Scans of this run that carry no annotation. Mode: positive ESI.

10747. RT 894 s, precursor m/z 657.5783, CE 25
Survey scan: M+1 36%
W, up to 5%: 468.4102, 440.3817, 439.3773, 184.0734. VS, over 50%: 657.5829.

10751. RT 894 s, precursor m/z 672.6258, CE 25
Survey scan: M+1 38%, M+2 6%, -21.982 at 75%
VS, over 50%: 672.6248.

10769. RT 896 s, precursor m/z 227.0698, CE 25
W, up to 5%: 186.0426, 162.0070, 125.0961, 102.9706. M, 5 to 20%: 163.0274, 158.9637, 143.9965, 125.9861. S, 20 to 50%: 84.9600. VS, over 50%: 90.9769.

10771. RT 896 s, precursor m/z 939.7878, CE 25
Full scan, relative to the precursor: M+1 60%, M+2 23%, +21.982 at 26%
W, up to 5%: 86.0967. VS, over 50%: 184.0728.

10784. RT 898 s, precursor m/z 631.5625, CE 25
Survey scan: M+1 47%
W, up to 5%: 613.6061, 282.2779, 265.2715, 264.2680, 263.2548, 262.2536, 95.0858. VS, over 50%: 631.5580.

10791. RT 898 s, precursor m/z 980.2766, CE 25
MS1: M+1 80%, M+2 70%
M, 5 to 20%: 285.0095, 91.0577. S, 20 to 50%: 429.0878, 415.0352, 225.0424, 167.0550. VS, over 50%: 359.0276, 355.0692, 299.0610, 239.0944.

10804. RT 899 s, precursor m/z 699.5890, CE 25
VS, over 50%: 699.6498.

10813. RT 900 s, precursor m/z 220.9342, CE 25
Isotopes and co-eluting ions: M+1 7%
W, up to 5%: 203.1794, 203.1429, 203.1069, 161.1315. VS, over 50%: 90.9769.

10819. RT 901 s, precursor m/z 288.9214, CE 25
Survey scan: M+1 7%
VS, over 50%: 220.9340, 90.9769.

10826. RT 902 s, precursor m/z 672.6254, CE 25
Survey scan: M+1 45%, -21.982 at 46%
VS, over 50%: 672.6246.

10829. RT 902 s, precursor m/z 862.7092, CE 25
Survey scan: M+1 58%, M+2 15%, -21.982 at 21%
W, up to 5%: 184.0731. VS, over 50%: 862.7074.

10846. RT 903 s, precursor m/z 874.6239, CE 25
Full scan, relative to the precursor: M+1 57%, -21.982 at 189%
W, up to 5%: 831.5814, 689.6429, 441.2372, 186.0777, 185.9899. M, 5 to 20%: 506.2607, 185.0765, 167.9794. S, 20 to 50%: 184.0729. VS, over 50%: 874.6226.

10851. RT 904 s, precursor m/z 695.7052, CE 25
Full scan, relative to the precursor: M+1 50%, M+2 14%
W, up to 5%: 615.6245, 283.2813, 88.1123. M, 5 to 20%: 633.6370, 614.6224, 282.2781, 265.2716, 252.2677. S, 20 to 50%: 632.6329. VS, over 50%: 264.2680.

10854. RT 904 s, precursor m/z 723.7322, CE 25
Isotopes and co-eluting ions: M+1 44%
M, 5 to 20%: 614.6212, 577.5175, 282.2784, 252.2677, 213.8097, 88.1123. S, 20 to 50%: 632.6332, 599.4993, 146.9815. VS, over 50%: 264.2681.

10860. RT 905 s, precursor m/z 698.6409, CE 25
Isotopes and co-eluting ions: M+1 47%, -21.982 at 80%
VS, over 50%: 698.6403.

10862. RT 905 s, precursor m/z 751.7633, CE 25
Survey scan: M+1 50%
W, up to 5%: 264.2685, 88.1125. VS, over 50%: 102.1279.

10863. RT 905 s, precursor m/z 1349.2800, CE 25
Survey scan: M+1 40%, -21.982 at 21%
VS, over 50%: 699.6440, 698.6404, 673.6282, 672.6249.

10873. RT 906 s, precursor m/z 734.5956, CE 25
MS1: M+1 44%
W, up to 5%: 670.5867, 640.5672, 468.3717. M, 5 to 20%: 492.4083, 473.3772, 185.0763. S, 20 to 50%: 432.3502. VS, over 50%: 734.5920, 450.3608, 184.0728.

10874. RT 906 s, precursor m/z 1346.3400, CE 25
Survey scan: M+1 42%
M, 5 to 20%: 1328.2062, 714.5872, 615.6275, 614.6188, 282.2779, 252.2685. S, 20 to 50%: 633.6351, 632.6319, 265.2713. VS, over 50%: 264.2680.

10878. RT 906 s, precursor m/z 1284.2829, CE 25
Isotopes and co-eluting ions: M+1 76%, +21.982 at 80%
W, up to 5%: 284.2930. M, 5 to 20%: 616.6369, 614.6208, 368.3878, 282.2779, 252.2677. S, 20 to 50%: 634.6478, 266.2834. VS, over 50%: 632.6332, 264.2679.

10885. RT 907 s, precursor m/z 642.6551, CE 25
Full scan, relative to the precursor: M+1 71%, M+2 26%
W, up to 5%: 265.2725. S, 20 to 50%: 642.6538. VS, over 50%: 292.2990, 264.2680.

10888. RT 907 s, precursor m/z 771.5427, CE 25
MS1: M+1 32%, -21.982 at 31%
M, 5 to 20%: 533.3142, 515.3035, 373.3439, 242.9795, 106.0265. S, 20 to 50%: 508.3048, 224.9689. VS, over 50%: 771.5385, 551.3231, 184.0727.

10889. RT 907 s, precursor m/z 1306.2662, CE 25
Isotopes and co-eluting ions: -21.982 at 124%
VS, over 50%: 672.6251, 656.6333.

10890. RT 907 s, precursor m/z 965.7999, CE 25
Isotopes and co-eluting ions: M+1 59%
W, up to 5%: 124.9999, 86.0968. VS, over 50%: 184.0729.

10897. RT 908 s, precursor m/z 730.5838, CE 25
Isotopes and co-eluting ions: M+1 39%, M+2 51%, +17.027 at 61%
W, up to 5%: 392.2930. M, 5 to 20%: 339.2886. S, 20 to 50%: 184.0730, 80.9482. VS, over 50%: 672.6251.

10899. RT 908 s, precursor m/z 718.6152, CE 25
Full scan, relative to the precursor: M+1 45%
W, up to 5%: 688.6089, 470.4058, 86.0967. M, 5 to 20%: 700.6079, 577.5171, 264.2675. VS, over 50%: 718.6168, 184.0729.

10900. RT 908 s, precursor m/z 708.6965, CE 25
M, 5 to 20%: 664.4538, 608.3910, 552.3297, 439.2032. S, 20 to 50%: 369.3514, 184.0730. VS, over 50%: 663.4519, 607.3893, 551.3268, 495.2650.

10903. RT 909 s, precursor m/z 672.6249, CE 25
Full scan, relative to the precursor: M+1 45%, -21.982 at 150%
VS, over 50%: 672.6248.

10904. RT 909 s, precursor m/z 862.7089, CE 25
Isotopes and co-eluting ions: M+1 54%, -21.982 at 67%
VS, over 50%: 862.7077.

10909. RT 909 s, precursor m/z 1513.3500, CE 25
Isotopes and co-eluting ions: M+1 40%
VS, over 50%: 863.7117, 862.7085.

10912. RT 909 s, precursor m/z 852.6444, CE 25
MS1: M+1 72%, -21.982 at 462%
M, 5 to 20%: 669.6298, 146.9818. S, 20 to 50%: 809.6030, 793.6084, 689.6443, 120.9661. VS, over 50%: 852.6527, 711.6248, 184.0730, 164.0079.

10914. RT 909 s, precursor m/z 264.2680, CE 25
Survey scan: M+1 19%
W, up to 5%: 82.0655. VS, over 50%: 264.2679.

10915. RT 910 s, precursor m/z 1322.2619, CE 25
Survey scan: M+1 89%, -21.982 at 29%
VS, over 50%: 672.6246.

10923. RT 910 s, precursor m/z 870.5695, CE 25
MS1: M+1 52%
W, up to 5%: 842.5601, 824.5635, 738.5602, 86.0970. M, 5 to 20%: 778.5598, 756.5789, 543.2939, 500.3380. S, 20 to 50%: 672.6254. VS, over 50%: 184.0730.

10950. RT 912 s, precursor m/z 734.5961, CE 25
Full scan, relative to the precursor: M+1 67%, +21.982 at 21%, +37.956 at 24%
W, up to 5%: 640.5677, 473.3766, 468.3697, 186.0772. M, 5 to 20%: 492.4087, 185.0769. S, 20 to 50%: 734.5997, 432.3507. VS, over 50%: 450.3611, 184.0729.

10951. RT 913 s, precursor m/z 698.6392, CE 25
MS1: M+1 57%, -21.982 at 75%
VS, over 50%: 698.6401.

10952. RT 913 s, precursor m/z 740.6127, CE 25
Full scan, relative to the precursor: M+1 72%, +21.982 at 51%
W, up to 5%: 599.5003, 523.4711, 495.4404, 467.4115, 164.0067, 146.9812. M, 5 to 20%: 681.4800, 502.3715, 282.2780. VS, over 50%: 672.6250.

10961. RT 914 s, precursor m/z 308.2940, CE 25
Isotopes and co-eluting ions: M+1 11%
W, up to 5%: 291.1948, 90.9770. VS, over 50%: 308.2939.

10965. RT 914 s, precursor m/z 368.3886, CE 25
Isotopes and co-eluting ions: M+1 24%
W, up to 5%: 344.9739, 327.0746, 232.9075, 220.9331, 102.1279, 96.9217, 95.0853, 90.9764, 80.9480. VS, over 50%: 368.3866.

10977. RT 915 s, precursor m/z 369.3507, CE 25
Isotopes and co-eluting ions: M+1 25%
M, 5 to 20%: 243.2104, 175.1482, 161.1322, 149.1321, 147.1165, 135.1167, 109.1011, 95.0857, 81.0703. VS, over 50%: 369.3491.

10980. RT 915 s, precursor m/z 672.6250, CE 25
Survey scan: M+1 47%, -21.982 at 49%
VS, over 50%: 672.6247.

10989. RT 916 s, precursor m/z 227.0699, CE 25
W, up to 5%: 189.1118, 186.0430, 163.0273, 125.0960, 102.9704. M, 5 to 20%: 158.9637, 143.9965, 125.9861, 84.9600. VS, over 50%: 90.9769.

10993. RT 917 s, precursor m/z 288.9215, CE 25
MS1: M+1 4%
VS, over 50%: 220.9340, 90.9769.

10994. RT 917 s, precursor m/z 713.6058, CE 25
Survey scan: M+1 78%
W, up to 5%: 695.6744, 672.6243, 496.4432, 495.4397, 468.4121, 440.3822, 345.2379, 339.2895, 301.8517. VS, over 50%: 713.6022.

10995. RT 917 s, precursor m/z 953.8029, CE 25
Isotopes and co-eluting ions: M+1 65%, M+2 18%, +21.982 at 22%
W, up to 5%: 125.0000, 86.0967. VS, over 50%: 184.0728.

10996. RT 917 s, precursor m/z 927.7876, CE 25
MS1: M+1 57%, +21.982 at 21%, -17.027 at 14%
W, up to 5%: 86.0967. VS, over 50%: 184.0729.

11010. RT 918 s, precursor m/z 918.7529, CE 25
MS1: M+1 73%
M, 5 to 20%: 832.5794, 303.1688. S, 20 to 50%: 782.5603, 723.4904, 599.4979, 213.7956, 86.0967. VS, over 50%: 831.5839, 184.0728, 146.9807.

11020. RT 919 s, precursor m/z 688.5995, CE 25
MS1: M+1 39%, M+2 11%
W, up to 5%: 213.9164, 213.8956, 177.1112, 133.0853, 89.0599. M, 5 to 20%: 320.3308, 320.2257, 319.2228, 292.2998. VS, over 50%: 688.5925.

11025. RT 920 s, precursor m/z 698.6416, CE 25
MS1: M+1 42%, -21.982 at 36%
W, up to 5%: 600.5060. VS, over 50%: 698.6404.

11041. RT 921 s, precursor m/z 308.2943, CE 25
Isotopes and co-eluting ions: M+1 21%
W, up to 5%: 291.1960, 290.2119, 273.1327, 214.1651, 90.9769. VS, over 50%: 308.2939.

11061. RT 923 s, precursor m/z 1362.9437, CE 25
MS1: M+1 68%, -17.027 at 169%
W, up to 5%: 548.4717, 219.2102, 135.1163, 121.1010, 97.1014, 95.0857, 83.0857, 81.0701. M, 5 to 20%: 237.2204. VS, over 50%: 547.4709.

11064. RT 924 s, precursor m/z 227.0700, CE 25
W, up to 5%: 189.1122, 186.0433, 125.0959, 102.9703. M, 5 to 20%: 163.0273, 158.9637, 143.9964, 125.9861, 84.9600. VS, over 50%: 90.9769.

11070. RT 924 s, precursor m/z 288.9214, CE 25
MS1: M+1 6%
VS, over 50%: 220.9339, 90.9769.

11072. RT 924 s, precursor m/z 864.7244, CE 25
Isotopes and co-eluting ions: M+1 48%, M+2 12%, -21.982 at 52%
W, up to 5%: 591.4985, 577.5175, 565.4811, 184.0728. VS, over 50%: 864.7232.

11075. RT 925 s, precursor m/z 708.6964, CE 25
M, 5 to 20%: 628.6377, 282.2785, 184.0726. S, 20 to 50%: 278.2826. VS, over 50%: 663.4517, 646.6483, 607.3896, 551.3264, 495.2648, 264.2680.

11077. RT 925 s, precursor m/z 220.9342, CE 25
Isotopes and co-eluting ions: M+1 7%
W, up to 5%: 203.1430, 161.1322, 95.0858. VS, over 50%: 90.9769.

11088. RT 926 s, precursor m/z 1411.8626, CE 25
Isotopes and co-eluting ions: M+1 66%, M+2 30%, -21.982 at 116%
W, up to 5%: 865.3988, 825.4092. M, 5 to 20%: 1157.6373, 1135.6469, 745.4312, 593.1622, 571.1785, 435.1884. VS, over 50%: 1411.8586, 847.3850.

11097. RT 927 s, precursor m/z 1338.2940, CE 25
W, up to 5%: 687.6454, 672.6292, 547.4724. VS, over 50%: 686.6406, 674.6400.

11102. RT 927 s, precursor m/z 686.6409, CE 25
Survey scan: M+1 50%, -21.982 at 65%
VS, over 50%: 686.6402.

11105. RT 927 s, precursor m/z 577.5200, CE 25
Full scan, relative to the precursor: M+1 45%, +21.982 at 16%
M, 5 to 20%: 265.2517, 239.2365, 123.1167, 109.1012, 97.1014, 95.0858, 85.1015, 83.0859, 81.0702. VS, over 50%: 577.5157.

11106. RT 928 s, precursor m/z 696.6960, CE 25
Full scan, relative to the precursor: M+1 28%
M, 5 to 20%: 368.3878, 328.3222, 310.3090, 302.3029, 292.2993, 288.9204, 284.2954. S, 20 to 50%: 652.6592. VS, over 50%: 678.6734, 634.6481.

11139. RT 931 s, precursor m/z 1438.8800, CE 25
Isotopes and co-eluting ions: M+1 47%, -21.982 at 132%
M, 5 to 20%: 593.1602, 573.4855, 571.1790, 547.4690, 278.9389. S, 20 to 50%: 874.4056, 873.4000, 848.3889, 847.3854. VS, over 50%: 1438.8771.

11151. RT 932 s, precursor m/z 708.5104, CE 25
M, 5 to 20%: 628.6364, 282.2788, 184.0723. S, 20 to 50%: 278.2836. VS, over 50%: 663.4523, 646.6490, 607.3903, 551.3273, 495.2648, 264.2678.

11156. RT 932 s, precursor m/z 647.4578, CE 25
M, 5 to 20%: 629.6407, 292.2991, 283.2819, 282.2786, 252.2680. S, 20 to 50%: 647.4553, 279.2871, 278.2836. VS, over 50%: 265.2714, 264.2679.

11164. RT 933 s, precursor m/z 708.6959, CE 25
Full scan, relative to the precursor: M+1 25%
M, 5 to 20%: 628.6390, 282.2790, 252.2679. S, 20 to 50%: 495.2644, 278.2836. VS, over 50%: 663.4519, 646.6481, 607.3898, 551.3273, 264.2680.

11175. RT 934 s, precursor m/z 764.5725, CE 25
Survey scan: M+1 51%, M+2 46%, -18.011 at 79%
W, up to 5%: 623.5038, 575.5066, 547.4672, 519.4410, 467.4106, 186.0780, 185.0761. M, 5 to 20%: 184.0730. VS, over 50%: 102.1279.

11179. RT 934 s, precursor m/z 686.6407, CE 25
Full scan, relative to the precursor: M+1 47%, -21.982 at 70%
VS, over 50%: 686.6400.

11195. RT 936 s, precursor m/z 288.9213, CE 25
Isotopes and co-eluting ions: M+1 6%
VS, over 50%: 220.9340, 90.9769.

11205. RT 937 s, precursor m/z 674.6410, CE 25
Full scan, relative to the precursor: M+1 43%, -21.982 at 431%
VS, over 50%: 674.6401.

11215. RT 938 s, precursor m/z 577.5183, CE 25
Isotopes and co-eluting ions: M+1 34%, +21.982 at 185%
M, 5 to 20%: 265.2517, 135.1168, 121.1011, 109.1013, 97.1015, 95.0858, 85.1016, 83.0859, 81.0703. VS, over 50%: 577.5158.

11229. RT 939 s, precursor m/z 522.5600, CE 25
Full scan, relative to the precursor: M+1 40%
W, up to 5%: 504.5052, 270.2785, 184.0732, 109.1012, 97.1014, 95.0858, 83.0859, 81.0701. VS, over 50%: 522.5604.

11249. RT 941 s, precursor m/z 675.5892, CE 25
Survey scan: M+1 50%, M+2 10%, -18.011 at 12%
W, up to 5%: 307.2202, 184.0734. VS, over 50%: 675.5794.

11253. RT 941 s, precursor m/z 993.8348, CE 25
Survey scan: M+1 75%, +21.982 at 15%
W, up to 5%: 124.9998, 86.0968. VS, over 50%: 184.0729.

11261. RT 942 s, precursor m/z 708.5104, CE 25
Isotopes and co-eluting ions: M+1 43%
W, up to 5%: 301.8115. M, 5 to 20%: 649.4751, 607.2775, 439.2035, 411.3457, 184.0731. VS, over 50%: 663.4523, 607.3891, 551.3271, 495.2641.

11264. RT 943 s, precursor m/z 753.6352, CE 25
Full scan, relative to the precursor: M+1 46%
W, up to 5%: 471.3839, 415.3548, 361.2722, 339.2894, 146.9813. VS, over 50%: 753.6346.

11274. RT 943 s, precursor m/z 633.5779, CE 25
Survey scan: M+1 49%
W, up to 5%: 283.2824, 282.2781, 253.2720, 252.2675, 95.0854, 81.0698. M, 5 to 20%: 615.6249. S, 20 to 50%: 265.2713, 264.2681. VS, over 50%: 633.5742.

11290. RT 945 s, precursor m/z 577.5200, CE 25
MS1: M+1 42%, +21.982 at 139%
M, 5 to 20%: 265.2518, 135.1165, 123.1167, 109.1012, 97.1013, 95.0857, 85.1015, 83.0858, 81.0702. VS, over 50%: 577.5157.

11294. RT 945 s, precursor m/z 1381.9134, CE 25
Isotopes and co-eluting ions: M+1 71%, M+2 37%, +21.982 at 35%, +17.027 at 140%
M, 5 to 20%: 1381.9117, 573.4881, 535.4714, 256.9574, 237.2207. S, 20 to 50%: 835.4478, 821.4318, 561.4861, 547.4709. VS, over 50%: 274.9685.

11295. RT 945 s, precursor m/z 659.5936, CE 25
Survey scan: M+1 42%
W, up to 5%: 301.8604, 265.2711, 264.2676, 148.8132, 133.0857, 109.1010, 95.0857, 89.0598, 81.0698. VS, over 50%: 659.5917.

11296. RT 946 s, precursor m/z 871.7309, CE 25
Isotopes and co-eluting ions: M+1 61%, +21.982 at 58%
W, up to 5%: 599.4995, 577.5151, 295.2233, 185.0762, 86.0967. M, 5 to 20%: 615.4937, 589.4791. S, 20 to 50%: 184.0729. VS, over 50%: 871.7340.

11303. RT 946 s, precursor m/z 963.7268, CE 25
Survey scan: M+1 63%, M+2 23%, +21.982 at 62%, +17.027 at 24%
W, up to 5%: 329.2465, 235.1686, 86.0968. M, 5 to 20%: 655.4922, 648.4705, 347.2573, 165.1270. S, 20 to 50%: 780.7181. VS, over 50%: 291.2310.

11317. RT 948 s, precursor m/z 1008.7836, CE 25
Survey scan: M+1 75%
W, up to 5%: 923.7139, 825.7175, 329.2465, 184.0731, 165.1269, 146.9814. M, 5 to 20%: 963.7260, 347.2574. S, 20 to 50%: 655.4913. VS, over 50%: 291.2311.

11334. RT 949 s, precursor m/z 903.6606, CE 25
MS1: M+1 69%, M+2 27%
W, up to 5%: 776.5870, 604.5367, 603.5229, 86.0966, 78.9782. M, 5 to 20%: 186.0771. S, 20 to 50%: 888.6279, 185.0766. VS, over 50%: 903.6548, 184.0729.

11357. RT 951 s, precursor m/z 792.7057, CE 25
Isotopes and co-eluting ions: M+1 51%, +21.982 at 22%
W, up to 5%: 733.5132, 575.5032, 495.4395, 146.9818, 109.1013, 95.0858. M, 5 to 20%: 651.5305, 264.2683, 86.0967. VS, over 50%: 184.0730.

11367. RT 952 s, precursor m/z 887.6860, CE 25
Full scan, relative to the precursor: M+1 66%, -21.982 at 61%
W, up to 5%: 872.6604, 219.0622, 184.0732. VS, over 50%: 887.6854.

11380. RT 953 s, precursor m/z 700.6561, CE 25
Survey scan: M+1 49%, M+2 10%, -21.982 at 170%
VS, over 50%: 700.6553.

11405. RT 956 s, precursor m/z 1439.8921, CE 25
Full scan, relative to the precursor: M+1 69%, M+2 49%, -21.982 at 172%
M, 5 to 20%: 1185.6692, 1163.6836, 621.1911, 599.2096, 593.1614, 571.1798, 278.9400. VS, over 50%: 1439.8903, 875.4163, 847.3853.

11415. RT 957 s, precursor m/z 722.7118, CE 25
M, 5 to 20%: 704.6874, 642.6558, 338.3409, 310.3093, 282.2783, 184.0731. VS, over 50%: 722.7015, 660.6644, 292.2991, 264.2681.

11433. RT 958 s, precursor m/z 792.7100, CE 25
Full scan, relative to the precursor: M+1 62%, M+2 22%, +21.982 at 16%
W, up to 5%: 603.5244, 575.4974, 494.4245. M, 5 to 20%: 651.5292, 521.4454, 520.4407, 495.4322, 493.4174, 264.2679. VS, over 50%: 184.0729.

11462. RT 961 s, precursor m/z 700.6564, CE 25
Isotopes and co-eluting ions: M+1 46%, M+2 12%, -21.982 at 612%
W, up to 5%: 369.3527, 337.2719, 311.2568, 282.2782, 264.2681, 184.0731, 95.0858. VS, over 50%: 700.6558.

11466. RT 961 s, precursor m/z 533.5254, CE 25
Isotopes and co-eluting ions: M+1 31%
VS, over 50%: 533.5251.

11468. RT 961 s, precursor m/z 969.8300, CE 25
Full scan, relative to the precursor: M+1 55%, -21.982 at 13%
W, up to 5%: 124.9996, 86.0967. VS, over 50%: 184.0728.

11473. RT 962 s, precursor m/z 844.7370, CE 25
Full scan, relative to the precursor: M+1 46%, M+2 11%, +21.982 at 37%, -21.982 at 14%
W, up to 5%: 659.6000, 86.0968. M, 5 to 20%: 185.0762. VS, over 50%: 184.0729.

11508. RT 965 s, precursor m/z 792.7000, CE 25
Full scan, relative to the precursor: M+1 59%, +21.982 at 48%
W, up to 5%: 577.5058, 575.5018, 519.4340, 495.4368, 493.4244, 95.0859, 86.0969. M, 5 to 20%: 651.5324, 264.2683. VS, over 50%: 184.0729.

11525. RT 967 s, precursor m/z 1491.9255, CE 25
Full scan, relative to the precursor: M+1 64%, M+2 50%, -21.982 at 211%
M, 5 to 20%: 1211.6906, 621.1931, 599.2109, 597.1949, 571.1791. S, 20 to 50%: 899.4179, 875.4160. VS, over 50%: 1491.9211, 901.4312, 873.4000.

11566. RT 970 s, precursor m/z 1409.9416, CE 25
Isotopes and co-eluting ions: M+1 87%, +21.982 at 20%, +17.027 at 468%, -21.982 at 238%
M, 5 to 20%: 863.4775, 821.4309, 589.5175, 256.9579. S, 20 to 50%: 849.4625, 835.4473, 575.5019, 561.4863, 547.4708. VS, over 50%: 274.9683.

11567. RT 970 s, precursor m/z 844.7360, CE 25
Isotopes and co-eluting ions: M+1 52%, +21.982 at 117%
W, up to 5%: 659.5935, 573.4779, 572.4703, 264.2684, 185.0762, 86.0966. VS, over 50%: 184.0729.

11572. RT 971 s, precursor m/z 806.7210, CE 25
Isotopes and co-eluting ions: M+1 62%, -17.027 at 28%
W, up to 5%: 623.4993, 185.0762, 86.0968. VS, over 50%: 184.0729.

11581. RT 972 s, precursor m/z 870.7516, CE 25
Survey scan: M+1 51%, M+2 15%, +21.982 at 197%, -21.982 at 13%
W, up to 5%: 523.4686, 109.1011, 95.0856, 86.0966, 81.0701. VS, over 50%: 184.0729.

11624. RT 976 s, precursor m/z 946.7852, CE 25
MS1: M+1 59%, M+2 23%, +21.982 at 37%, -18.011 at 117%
M, 5 to 20%: 809.0350, 689.1397, 656.9575, 599.4974, 419.4832, 380.3404, 264.2708, 138.0847. S, 20 to 50%: 95.0859. VS, over 50%: 184.0725.

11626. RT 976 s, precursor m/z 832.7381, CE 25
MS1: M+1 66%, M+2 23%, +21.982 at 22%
W, up to 5%: 299.0608, 185.0766, 86.0966. M, 5 to 20%: 355.0684. VS, over 50%: 184.0730.

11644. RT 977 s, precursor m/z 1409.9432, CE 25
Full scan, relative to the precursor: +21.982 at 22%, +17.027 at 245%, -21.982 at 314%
M, 5 to 20%: 1409.9413, 863.4783, 835.4469, 589.5175, 547.4708, 256.9579. S, 20 to 50%: 849.4623, 575.5021, 561.4863. VS, over 50%: 274.9685.

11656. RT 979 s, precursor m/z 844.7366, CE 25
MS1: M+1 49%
W, up to 5%: 659.5962, 599.4948, 573.4828, 264.2654, 185.0761, 95.0859, 86.0968, 81.0702. M, 5 to 20%: 547.4670. VS, over 50%: 184.0729.

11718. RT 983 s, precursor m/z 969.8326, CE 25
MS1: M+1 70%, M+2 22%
W, up to 5%: 624.5051, 124.9998, 86.0968. VS, over 50%: 184.0728.

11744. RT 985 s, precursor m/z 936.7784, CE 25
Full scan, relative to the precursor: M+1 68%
VS, over 50%: 418.9848, 197.0794, 109.1009, 95.0865, 84.9023, 83.0863, 81.0703.

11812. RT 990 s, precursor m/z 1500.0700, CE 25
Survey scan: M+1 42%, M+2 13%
M, 5 to 20%: 604.5370, 603.5317, 600.5050, 599.5022, 575.5021, 274.9686, 95.0858, 81.0702. VS, over 50%: 602.5209, 601.5175.

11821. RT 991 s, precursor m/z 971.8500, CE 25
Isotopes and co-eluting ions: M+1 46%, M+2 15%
W, up to 5%: 185.0763, 124.9997, 86.0967. VS, over 50%: 184.0728.

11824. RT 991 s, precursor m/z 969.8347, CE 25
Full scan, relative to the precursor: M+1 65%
W, up to 5%: 86.0967. VS, over 50%: 184.0728.

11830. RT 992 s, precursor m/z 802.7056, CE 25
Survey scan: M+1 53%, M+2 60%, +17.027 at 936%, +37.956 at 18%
W, up to 5%: 520.5137, 284.2939. M, 5 to 20%: 784.7620, 546.5229, 522.5264, 369.3507, 264.2682, 185.0763, 95.0857. VS, over 50%: 184.0729.

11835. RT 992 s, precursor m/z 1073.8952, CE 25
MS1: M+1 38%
W, up to 5%: 124.9997, 86.0967. VS, over 50%: 184.0728.

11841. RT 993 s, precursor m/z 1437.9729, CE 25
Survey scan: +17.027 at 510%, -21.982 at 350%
M, 5 to 20%: 1437.9719, 603.5330, 561.4867, 256.9579, 95.0857. S, 20 to 50%: 863.4783, 849.4626, 589.5173, 575.5019. VS, over 50%: 274.9683.

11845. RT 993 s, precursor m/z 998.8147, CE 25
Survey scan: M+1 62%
W, up to 5%: 86.0968. M, 5 to 20%: 185.0764. VS, over 50%: 184.0728.

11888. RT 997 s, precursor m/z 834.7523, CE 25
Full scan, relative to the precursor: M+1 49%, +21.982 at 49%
W, up to 5%: 747.4911, 535.4578, 301.8523, 185.0766, 109.1013, 83.0859. M, 5 to 20%: 601.5216, 264.2680, 86.0967. VS, over 50%: 184.0729.

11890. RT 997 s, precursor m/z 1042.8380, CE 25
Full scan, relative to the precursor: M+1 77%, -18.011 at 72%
W, up to 5%: 86.0968. M, 5 to 20%: 1042.8408. VS, over 50%: 184.0728.

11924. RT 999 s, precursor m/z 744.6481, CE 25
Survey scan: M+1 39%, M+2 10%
W, up to 5%: 744.6533, 86.0967. M, 5 to 20%: 603.5328. VS, over 50%: 184.0729.

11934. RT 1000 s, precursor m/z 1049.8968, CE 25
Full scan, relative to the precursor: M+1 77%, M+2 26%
W, up to 5%: 124.9998, 86.0968. VS, over 50%: 184.0729.

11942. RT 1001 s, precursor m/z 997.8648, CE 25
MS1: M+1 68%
W, up to 5%: 86.0968. VS, over 50%: 184.0729.

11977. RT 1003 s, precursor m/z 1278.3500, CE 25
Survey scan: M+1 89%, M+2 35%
S, 20 to 50%: 429.0873, 356.0697, 300.0620, 167.0551, 91.0577. VS, over 50%: 359.0275, 355.0691, 299.0610, 239.0943, 225.0423.

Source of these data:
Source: Homo sapiens
Instrument: ABI Sciex 6600 TripleTOF
Study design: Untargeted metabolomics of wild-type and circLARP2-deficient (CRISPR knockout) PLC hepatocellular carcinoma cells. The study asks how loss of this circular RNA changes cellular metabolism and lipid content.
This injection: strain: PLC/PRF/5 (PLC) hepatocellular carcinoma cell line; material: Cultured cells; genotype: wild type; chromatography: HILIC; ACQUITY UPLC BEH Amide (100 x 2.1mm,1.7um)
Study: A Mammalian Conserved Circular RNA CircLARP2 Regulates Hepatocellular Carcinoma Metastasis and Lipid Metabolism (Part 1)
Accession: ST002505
